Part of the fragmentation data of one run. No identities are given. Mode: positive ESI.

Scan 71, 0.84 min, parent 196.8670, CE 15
m/z;intensità
109.053;16
109.075;28
110.069;41
111.043;19
121.040;100
123.088;16
124.086;23
125.025;16
136.039;17
136.073;38
136.089;26
136.112;28
138.067;34
139.021;24
150.052;37
151.056;16
151.093;16
152.049;24
154.073;24
154.127;20
156.061;20
157.074;29

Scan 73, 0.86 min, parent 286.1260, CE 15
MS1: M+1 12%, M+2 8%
m/z;intensità
112.050;42
114.925;5
124.038;9
125.022;100
125.072;5
126.025;20
144.102;64
145.105;19
171.030;9
191.082;10
191.983;10
199.070;8
209.041;44
209.046;20
216.100;10
225.085;6
227.088;7
230.110;7
240.097;8
242.115;15
270.108;13
286.124;6

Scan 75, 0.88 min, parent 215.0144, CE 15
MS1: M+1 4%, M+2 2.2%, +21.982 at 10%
m/z;intensità
112.077;14
114.092;15
114.128;64
116.069;100
121.954;16
125.071;26
126.043;34
126.088;17
130.124;35
133.029;15
136.931;34
139.005;60
140.003;33
144.101;83
152.011;17
152.070;48
158.091;42
158.153;15
159.021;15
164.004;15
175.140;14
197.058;15

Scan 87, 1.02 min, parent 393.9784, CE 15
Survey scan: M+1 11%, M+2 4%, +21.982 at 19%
m/z;intensità
108.042;13
110.071;13
110.974;13
113.936;20
119.048;14
129.972;26
130.981;25
131.950;32
145.966;41
154.978;14
155.951;24
160.089;19
164.981;15
173.958;24
176.028;20
182.066;23
201.956;100
202.096;15
202.105;28
220.973;15
221.099;16
221.986;16

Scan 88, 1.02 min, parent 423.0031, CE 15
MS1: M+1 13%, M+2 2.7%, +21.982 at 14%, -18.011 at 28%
m/z;intensità
106.978;16
107.036;9
115.008;7
116.016;9
116.071;12
122.974;19
124.991;100
126.970;16
131.991;9
140.016;17
141.020;11
142.032;11
143.001;9
150.969;11
168.979;22
169.910;10
170.025;15
186.992;12
190.983;7
197.054;8
213.006;10
370.692;7

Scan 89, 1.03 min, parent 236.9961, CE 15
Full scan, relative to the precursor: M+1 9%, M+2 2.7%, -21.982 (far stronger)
m/z;intensità
105.066;32
106.035;21
110.036;27
119.033;35
121.050;21
124.050;61
127.063;22
135.030;31
151.059;22
165.064;62
166.070;46
166.075;31
168.084;52
178.074;23
179.078;98
188.046;22
193.091;28
194.064;32
195.075;100
195.081;22
196.082;32
201.993;21

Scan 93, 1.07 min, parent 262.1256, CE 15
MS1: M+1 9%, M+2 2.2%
m/z;intensità
103.036;66
105.035;24
109.010;39
118.066;48
126.090;29
132.067;25
133.029;28
134.058;25
136.062;34
136.072;30
139.002;26
139.017;31
144.101;70
146.064;31
152.904;37
155.167;28
171.076;45
199.998;29
218.049;32
218.068;40
226.257;30
262.127;100

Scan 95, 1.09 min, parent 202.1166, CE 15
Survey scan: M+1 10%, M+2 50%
m/z;intensità
103.055;27
106.065;50
106.988;39
106.996;27
120.056;32
130.066;77
133.051;27
139.002;39
155.100;30
156.078;100
157.070;39
158.059;27
158.093;43
158.125;96
158.129;40
159.064;43
160.037;43
160.096;75
161.981;52
167.061;30
174.120;68
183.852;36

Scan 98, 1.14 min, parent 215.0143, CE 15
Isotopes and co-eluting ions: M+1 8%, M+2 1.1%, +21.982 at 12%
m/z;intensità
139.002;100
140.005;8

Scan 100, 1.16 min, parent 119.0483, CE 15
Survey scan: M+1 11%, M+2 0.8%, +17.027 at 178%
m/z;intensità
118.199;100
119.048;88

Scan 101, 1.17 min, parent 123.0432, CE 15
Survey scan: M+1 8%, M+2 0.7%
m/z;intensità
121.073;100

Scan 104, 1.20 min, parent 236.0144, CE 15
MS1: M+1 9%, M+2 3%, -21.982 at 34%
m/z;intensità
101.123;58
110.071;87
119.051;53
131.031;46
131.058;53
131.072;48
132.957;51
137.073;59
137.132;53
146.162;48
147.064;43
165.041;59
165.058;59
177.076;72
178.066;54
179.036;46
179.927;39
192.107;67
193.132;100
193.138;40
194.136;62
223.129;66

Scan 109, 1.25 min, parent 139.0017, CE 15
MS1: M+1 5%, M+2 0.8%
m/z;intensità
110.083;20
121.890;16
122.022;19
122.076;22
122.975;20
132.958;17
134.136;24
134.169;16
139.005;100

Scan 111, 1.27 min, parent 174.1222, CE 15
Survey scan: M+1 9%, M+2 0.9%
m/z;intensità
118.996;8
130.063;10
131.994;7
132.959;7
134.076;4
136.929;13
139.002;100
158.091;5
174.122;35

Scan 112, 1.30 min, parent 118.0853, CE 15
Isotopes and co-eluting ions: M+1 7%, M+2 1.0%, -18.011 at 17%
m/z;intensità
102.828;100

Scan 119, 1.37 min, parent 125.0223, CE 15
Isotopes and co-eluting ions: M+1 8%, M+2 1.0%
m/z;intensità
114.033;100
114.141;79

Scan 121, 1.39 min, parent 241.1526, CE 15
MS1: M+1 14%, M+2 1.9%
m/z;intensità
100.110;1
116.069;1
120.080;1
121.028;1
128.105;2
131.900;2
144.101;2
145.846;2
151.055;1
158.061;1
168.100;4
170.005;1
175.202;1
180.983;1
181.079;1
183.032;1
196.095;15
197.099;1
198.053;1
198.111;1
202.982;1
241.152;100

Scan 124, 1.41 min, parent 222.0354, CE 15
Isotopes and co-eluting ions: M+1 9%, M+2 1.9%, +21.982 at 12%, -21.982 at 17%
m/z;intensità
106.989;71
126.036;46
130.068;95
130.991;42
132.044;42
132.054;30
134.056;27
134.890;29
136.064;49
158.058;52
158.063;38
158.089;44
159.055;37
162.971;25
163.083;27
172.955;32
173.040;100
177.079;44
178.033;32
183.047;34
193.156;47
205.065;31

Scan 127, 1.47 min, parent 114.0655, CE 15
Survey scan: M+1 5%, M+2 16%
m/z;intensità
100.454;41
100.961;73
102.351;37
108.420;100
112.061;33

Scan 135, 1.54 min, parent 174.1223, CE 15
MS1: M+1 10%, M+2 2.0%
m/z;intensità
103.044;14
104.048;21
110.071;26
113.042;20
115.051;20
118.920;49
129.071;15
130.064;81
132.043;100
133.079;14
146.059;25
157.075;13
174.122;41

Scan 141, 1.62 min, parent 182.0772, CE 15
m/z;intensità
103.053;28
110.033;22
111.037;12
117.056;12
118.064;12
119.049;12
124.007;15
125.047;29
130.066;46
136.074;18
137.044;20
137.081;14
139.047;10
140.040;17
143.032;13
148.036;10
148.042;15
150.031;10
154.074;11
155.057;18
167.042;100
168.048;20

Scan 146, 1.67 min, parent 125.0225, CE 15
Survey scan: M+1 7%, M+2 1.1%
m/z;intensità
110.034;19
112.023;14
125.020;100
125.025;26

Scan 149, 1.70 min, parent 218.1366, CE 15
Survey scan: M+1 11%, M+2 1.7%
m/z;intensità
103.055;8
104.048;10
108.077;4
116.052;4
118.041;17
120.053;4
121.066;7
125.022;5
130.064;100
131.061;5
132.043;48
132.079;4
134.069;4
145.030;5
146.062;4
157.076;7
158.058;39
158.062;20
159.061;6
202.051;5

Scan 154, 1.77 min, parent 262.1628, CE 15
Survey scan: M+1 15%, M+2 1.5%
m/z;intensità
104.051;44
114.054;100
115.052;33
121.062;24
130.063;25
133.030;32
133.064;26
134.060;32
134.067;32
136.079;27
144.101;65
145.049;39
148.060;26
160.047;34
161.012;27
175.058;33
193.051;28
200.115;34
202.048;56
203.094;25
204.100;30
220.058;52

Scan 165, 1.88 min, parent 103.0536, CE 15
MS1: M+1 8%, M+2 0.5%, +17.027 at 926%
m/z;intensità
103.054;100

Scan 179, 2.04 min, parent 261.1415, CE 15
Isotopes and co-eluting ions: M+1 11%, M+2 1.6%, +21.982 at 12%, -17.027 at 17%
m/z;intensità
103.053;17
114.054;50
117.058;18
117.068;23
118.064;21
130.044;16
130.050;68
130.064;22
132.103;43
135.014;22
142.048;27
152.105;41
156.064;17
158.061;27
163.097;19
169.087;27
170.115;100
176.034;16
177.175;34
197.123;19
198.109;84
244.117;50

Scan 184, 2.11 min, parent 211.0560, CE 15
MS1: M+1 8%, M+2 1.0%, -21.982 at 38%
m/z;intensità
100.074;52
112.888;57
123.043;50
126.091;82
130.069;93
134.058;61
135.063;74
136.076;72
137.061;67
138.998;65
140.050;52
147.092;65
152.106;58
157.062;82
161.006;52
163.081;69
165.026;99
165.067;100
184.051;56
184.071;61
199.063;52
211.056;72

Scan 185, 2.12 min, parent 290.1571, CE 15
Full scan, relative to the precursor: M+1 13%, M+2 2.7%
m/z;intensità
111.025;45
114.080;46
115.053;78
123.039;78
133.074;46
135.043;48
139.040;53
144.973;53
146.061;57
159.021;46
165.055;46
171.118;69
184.077;53
187.107;52
195.064;54
200.071;88
228.103;69
229.050;55
231.135;100
234.117;56
247.142;48
266.110;54

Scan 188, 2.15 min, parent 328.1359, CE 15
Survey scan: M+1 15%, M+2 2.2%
m/z;intensità
125.022;100
126.027;6
134.045;5
144.102;7
182.048;10
208.027;6
209.043;43
210.046;9
328.137;8

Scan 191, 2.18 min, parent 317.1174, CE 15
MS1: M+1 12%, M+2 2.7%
m/z;intensità
101.022;7
107.085;8
109.064;15
111.081;20
115.052;12
121.066;9
130.063;16
139.074;71
140.078;16
141.104;7
144.042;14
144.100;25
157.085;15
165.023;8
175.118;14
195.090;100
203.056;7
207.086;7
224.092;11
241.108;8
271.100;9
317.115;24

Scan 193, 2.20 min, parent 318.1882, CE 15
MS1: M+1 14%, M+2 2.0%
m/z;intensità
103.053;8
111.080;22
112.083;3
117.072;3
120.080;3
121.063;19
127.051;3
133.063;3
135.079;3
139.075;62
140.077;7
143.071;3
144.101;37
145.062;5
151.039;5
157.085;29
195.090;23
196.094;11
206.083;5
241.103;11
300.212;4
318.189;100

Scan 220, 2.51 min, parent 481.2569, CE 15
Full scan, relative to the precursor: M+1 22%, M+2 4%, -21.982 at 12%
m/z;intensità
203.067;1
237.078;1
259.077;1
304.155;1
307.147;1
481.257;100

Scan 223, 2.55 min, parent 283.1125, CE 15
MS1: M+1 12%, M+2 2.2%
m/z;intensità
107.049;5
116.050;4
119.083;5
123.043;6
134.057;6
150.828;3
151.046;4
152.058;3
158.080;3
184.051;3
189.067;3
199.918;4
206.090;4
206.209;4
217.118;5
219.152;3
232.128;3
232.974;3
242.075;4
268.192;3
270.067;4
283.113;100

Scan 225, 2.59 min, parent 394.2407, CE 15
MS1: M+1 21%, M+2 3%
m/z;intensità
107.084;13
118.064;23
141.949;11
144.042;10
144.080;10
147.082;10
154.062;11
176.150;11
218.081;12
219.059;77
219.066;25
219.098;23
221.077;100
221.129;13
235.001;15
239.116;13
259.076;34
259.083;12
307.030;23
308.047;12
335.016;10
338.092;11

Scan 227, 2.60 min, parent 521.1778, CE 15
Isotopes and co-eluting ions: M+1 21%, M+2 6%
m/z;intensità
112.991;26
189.014;26
197.061;26
203.070;27
211.025;24
242.082;39
255.096;38
283.123;25
305.100;34
308.052;24
315.049;36
322.111;30
330.215;24
345.089;40
345.147;100
345.156;38
345.200;28
346.150;27
347.203;30
435.158;26
459.252;40
482.157;24

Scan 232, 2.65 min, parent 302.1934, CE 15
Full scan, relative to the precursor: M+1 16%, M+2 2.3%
m/z;intensità
117.056;21
118.071;15
123.052;15
129.069;12
130.064;35
134.971;16
135.046;26
138.091;34
139.095;23
144.080;14
144.101;31
154.065;16
158.075;15
159.113;15
160.076;15
172.110;12
174.087;13
180.100;72
195.093;13
225.106;15
246.071;80
302.190;100

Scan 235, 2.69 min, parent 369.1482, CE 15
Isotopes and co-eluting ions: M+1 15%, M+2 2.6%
m/z;intensità
130.065;6
162.998;8
193.119;85
194.122;4
199.020;36
217.030;11
369.148;100

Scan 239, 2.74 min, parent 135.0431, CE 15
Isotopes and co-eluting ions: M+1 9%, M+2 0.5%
m/z;intensità
115.327;100
135.042;62

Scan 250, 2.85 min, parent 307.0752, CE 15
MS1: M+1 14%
m/z;intensità
106.068;11
115.052;10
124.950;5
145.060;6
145.996;7
147.010;21
147.982;100
148.985;19
163.005;57
165.021;5
172.074;7
175.009;6
183.030;5
183.993;7
186.024;5
195.080;5
199.021;10
206.075;6
207.985;7
226.967;7
249.085;5
282.767;7

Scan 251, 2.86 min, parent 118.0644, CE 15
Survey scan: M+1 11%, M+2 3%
m/z;intensità
118.064;100
118.349;44

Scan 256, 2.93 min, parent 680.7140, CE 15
m/z;intensità
138.053;63
233.121;74
241.027;72
262.993;86
277.107;58
291.121;58
295.185;58
328.162;80
340.995;66
351.069;57
384.257;54
386.064;65
396.145;60
425.099;58
433.138;58
441.706;65
469.201;52
471.028;58
487.979;68
489.951;100
512.131;54
560.952;68

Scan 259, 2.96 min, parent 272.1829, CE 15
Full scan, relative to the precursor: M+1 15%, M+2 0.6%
m/z;intensità
102.874;10
111.078;13
112.078;9
124.027;7
129.089;10
138.974;10
144.102;68
154.807;7
157.991;16
164.976;9
172.845;9
175.081;12
185.131;10
187.113;13
188.003;11
189.993;10
213.110;31
214.114;11
214.121;8
233.297;10
233.988;9
272.183;100

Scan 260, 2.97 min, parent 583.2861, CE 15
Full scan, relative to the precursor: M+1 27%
m/z;intensità
121.103;3
223.067;3
233.026;9
235.745;3
243.037;3
245.952;3
266.070;3
266.109;3
278.143;2
362.066;3
364.166;3
369.036;3
406.219;3
407.130;3
442.066;3
466.124;3
484.188;4
520.063;4
520.459;3
525.283;21
526.295;4
583.286;100

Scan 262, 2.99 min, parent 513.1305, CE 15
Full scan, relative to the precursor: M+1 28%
m/z;intensità
126.970;13
133.982;13
165.090;17
172.089;17
173.052;11
281.215;13
285.187;12
291.120;22
291.136;12
327.091;18
335.986;12
337.092;19
337.101;100
337.119;17
337.774;16
338.103;29
338.109;12
339.105;13
339.723;15
380.143;12
457.205;11
469.980;13

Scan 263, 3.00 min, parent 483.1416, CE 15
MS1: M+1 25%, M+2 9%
m/z;intensità
149.997;42
177.071;32
187.096;41
207.100;32
245.086;32
249.067;34
265.110;38
272.138;34
273.053;34
292.053;34
307.105;50
307.114;100
307.119;47
307.785;34
308.182;92
309.162;51
309.187;76
327.162;51
327.170;37
328.170;41
406.112;54
425.142;32

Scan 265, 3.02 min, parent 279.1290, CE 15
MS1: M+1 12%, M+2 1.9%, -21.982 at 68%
m/z;intensità
109.064;90
110.919;6
111.048;9
124.035;7
127.016;8
129.063;7
130.049;33
137.059;21
149.906;9
151.047;50
163.062;7
169.056;15
187.039;8
196.038;11
201.042;19
201.047;12
225.109;7
226.216;12
238.838;11
262.101;14
262.106;14
279.129;100

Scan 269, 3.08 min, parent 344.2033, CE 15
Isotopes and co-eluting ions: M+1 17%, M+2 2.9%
m/z;intensità
105.070;100
107.085;75
109.101;100
110.106;78
119.083;80
131.084;50
132.051;61
133.100;98
136.930;58
145.101;87
158.107;55
163.111;60
168.102;55
170.057;52
176.069;45
187.149;70
212.063;46
256.095;76
257.096;49
280.157;46
290.095;52
344.207;46

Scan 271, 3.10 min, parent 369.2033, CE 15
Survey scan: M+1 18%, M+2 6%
m/z;intensità
117.883;2
159.090;2
174.987;2
177.056;2
180.021;2
181.016;2
193.047;2
193.121;2
197.117;2
200.068;2
203.141;2
230.164;2
248.172;2
289.209;3
291.193;6
309.097;4
315.884;2
316.193;2
323.078;2
333.714;2
351.192;2
369.203;100

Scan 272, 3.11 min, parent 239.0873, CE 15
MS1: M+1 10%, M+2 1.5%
m/z;intensità
102.042;55
105.071;81
107.049;68
109.066;60
110.974;100
149.091;88
160.048;62
163.043;57
167.072;55
171.089;62
177.127;74
178.058;49
179.065;49
182.114;72
183.005;58
186.040;49
188.057;51
189.924;62
194.090;53
195.047;45
197.076;62
200.859;85

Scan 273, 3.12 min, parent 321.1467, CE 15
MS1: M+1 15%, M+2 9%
m/z;intensità
107.049;63
110.025;87
112.993;47
121.006;46
122.988;100
129.070;53
133.977;46
135.996;47
137.003;51
140.985;50
142.996;44
147.996;56
149.003;55
149.977;62
192.055;50
193.995;46
199.071;88
202.999;60
218.012;51
230.082;51
233.087;50
307.147;49

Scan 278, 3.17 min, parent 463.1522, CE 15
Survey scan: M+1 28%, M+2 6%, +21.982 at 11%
m/z;intensità
112.991;6
134.975;8
145.903;5
148.107;5
175.109;6
183.010;6
191.112;7
205.078;5
229.124;5
253.190;6
287.122;100
287.145;6
288.123;6
289.063;15
289.086;5
289.135;22
290.065;7
320.187;5
384.036;5
391.404;5
445.250;6
446.325;18

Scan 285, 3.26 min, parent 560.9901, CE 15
m/z;intensità
137.071;38
169.101;42
173.065;82
191.099;44
199.151;43
206.120;83
236.128;79
238.026;94
263.242;56
274.240;40
315.806;40
335.140;38
339.117;37
357.059;49
362.740;40
369.203;61
381.110;40
450.477;100
458.126;45
468.387;44
513.285;61
534.150;49

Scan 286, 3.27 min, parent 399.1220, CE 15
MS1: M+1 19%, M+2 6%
m/z;intensità
105.069;19
115.054;20
121.064;21
133.101;34
151.043;15
158.098;17
161.128;14
165.091;40
169.052;14
177.996;14
189.055;14
205.116;28
205.121;14
207.066;32
223.091;100
225.069;15
241.304;17
254.084;14
257.109;17
280.152;16
304.834;14
318.128;18

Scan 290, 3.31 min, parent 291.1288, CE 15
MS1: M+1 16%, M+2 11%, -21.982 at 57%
m/z;intensità
106.066;36
117.070;45
119.892;39
128.063;62
129.070;54
130.072;57
133.099;39
147.116;75
151.048;76
152.034;49
157.101;47
159.088;43
159.116;64
160.037;51
167.083;73
174.021;41
198.062;41
216.009;36
217.121;52
233.013;38
251.021;38
291.129;100

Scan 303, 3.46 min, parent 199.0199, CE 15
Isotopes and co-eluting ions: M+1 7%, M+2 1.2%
m/z;intensità
104.059;34
105.068;17
107.051;28
121.100;54
125.098;45
128.062;100
130.066;58
130.072;33
131.081;29
131.975;17
141.067;29
186.055;18

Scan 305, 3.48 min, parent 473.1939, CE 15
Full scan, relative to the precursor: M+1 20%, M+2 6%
m/z;intensità
109.103;6
165.090;5
297.167;12
301.138;100

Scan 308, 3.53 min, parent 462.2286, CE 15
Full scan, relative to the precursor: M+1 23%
m/z;intensità
105.068;6
113.942;4
125.094;6
176.068;5
181.056;5
191.100;4
223.925;5
227.121;10
228.134;7
237.039;6
249.041;6
260.983;5
286.113;4
286.195;74
286.201;100
287.201;15
289.111;4
355.156;6
377.069;7
415.816;5
446.323;8
462.225;25

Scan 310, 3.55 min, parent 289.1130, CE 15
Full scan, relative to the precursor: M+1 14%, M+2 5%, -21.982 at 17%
m/z;intensità
107.965;26
119.031;14
121.984;22
123.044;18
129.072;15
132.084;20
133.980;54
136.039;14
145.105;17
145.980;62
147.994;17
161.977;100
161.997;13
179.982;53
186.993;13
187.989;30
189.052;16
190.009;17
205.040;13
205.999;41
208.020;16
208.074;13

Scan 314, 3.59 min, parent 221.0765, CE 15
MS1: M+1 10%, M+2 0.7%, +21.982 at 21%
m/z;intensità
105.069;72
107.085;51
111.045;100
111.064;66
115.053;47
115.955;34
116.949;36
127.992;68
128.062;45
133.909;77
137.037;83
138.967;32
139.004;59
139.154;96
153.021;38
160.860;79
163.150;36
166.010;45
177.214;55
197.226;81
202.768;72
207.034;43

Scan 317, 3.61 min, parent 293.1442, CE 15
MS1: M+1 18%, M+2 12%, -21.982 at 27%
m/z;intensità
103.049;63
105.070;48
109.099;53
123.013;38
130.063;82
131.086;67
141.018;40
143.071;62
156.978;47
171.030;47
175.853;90
176.031;62
179.065;47
189.054;100
191.163;48
230.083;45
231.108;42
235.132;55
261.859;47
262.063;75
266.998;53
269.087;45

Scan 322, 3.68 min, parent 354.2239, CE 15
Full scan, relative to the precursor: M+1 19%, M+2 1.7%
m/z;intensità
115.054;9
115.058;9
119.088;11
121.062;12
127.060;10
128.071;100
133.065;9
137.080;8
163.056;10
170.061;16
174.021;24
180.102;13
187.115;8
210.021;44
213.037;9
221.084;10
253.117;11
283.034;12
290.172;36
292.095;9
299.050;10
336.176;14

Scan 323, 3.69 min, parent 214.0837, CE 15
m/z;intensità
110.991;33
115.056;62
120.054;36
125.083;67
126.963;80
129.071;58
134.058;47
141.069;98
143.084;42
145.098;33
156.055;38
157.064;100
157.095;51
173.093;33
175.049;69
184.081;45
185.060;47
185.065;22
186.103;49

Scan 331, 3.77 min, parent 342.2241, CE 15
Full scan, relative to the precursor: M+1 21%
m/z;intensità
105.069;35
107.085;54
129.050;40
135.117;48
144.080;33
144.099;52
144.102;57
145.099;28
145.931;43
148.112;48
163.109;46
187.869;38
192.023;28
196.215;34
224.115;27
227.290;30
261.138;33
287.188;28
304.797;36
307.122;26
328.103;28
342.224;100

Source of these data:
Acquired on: Waters SYNAPT G2-S
